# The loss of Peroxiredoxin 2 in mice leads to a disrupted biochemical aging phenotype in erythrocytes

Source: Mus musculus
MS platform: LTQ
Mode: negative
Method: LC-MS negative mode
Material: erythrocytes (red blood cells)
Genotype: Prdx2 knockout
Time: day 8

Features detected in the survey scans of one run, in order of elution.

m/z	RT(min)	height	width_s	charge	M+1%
498.4	4.51	1.3e3	8	-	-
606.4	4.51	1.3e3	6	-	-
293.1	4.52	6.3e3	2	1	25
418.4	4.52	4.5e3	10	-	-
280.4	4.52	2.4e3	3	-	-
432.7	4.52	2.3e3	6	-	-
461.5	4.52	2.3e3	4	-	-
238.2	4.52	1.3e3	6	-	-
286.5	4.53	2.6e3	7	-	-
478.0	4.53	2.5e3	3	-	-
456.1	4.53	2.2e3	9	-	-
589.4	4.53	2.0e3	3	1	56
460.6	4.53	1.8e3	3	-	-
489.6	4.53	1.8e3	5	-	-
342.4	4.53	1.5e3	8	-	-
534.4	4.53	1.4e3	3	-	-
457.2	4.54	1.3e4	2	1	27
330.5	4.54	5.4e3	8	-	-
268.2	4.54	2.3e3	9	-	-
467.1	4.54	1.7e3	5	-	-
465.8	4.54	1.3e3	2	-	-
577.9	4.54	2.8e3	6	-	-
369.2	4.54	2.4e3	2	-	-
395.4	4.54	2.1e3	5	-	-
525.3	4.54	1.9e3	5	-	-
523.6	4.54	1.6e3	8	-	-
438.0	4.54	1.6e3	3	-	-
463.8	4.54	1.3e3	5	-	-
311.2	4.55	9.3e3	3	-	-
341.0	4.55	3.2e3	6	-	-
348.4	4.55	3.0e3	6	-	-
416.7	4.55	2.4e3	6	-	-
272.6	4.55	2.4e3	3	-	-
345.3	4.55	1.9e3	14	-	-
482.6	4.55	1.8e3	4	-	-
479.7	4.55	1.7e3	9	-	-
422.7	4.55	1.4e3	11	-	-
672.3	4.55	1.4e3	5	-	-
436.1	4.55	1.4e3	2	-	-
594.5	4.55	1.4e3	4	-	-
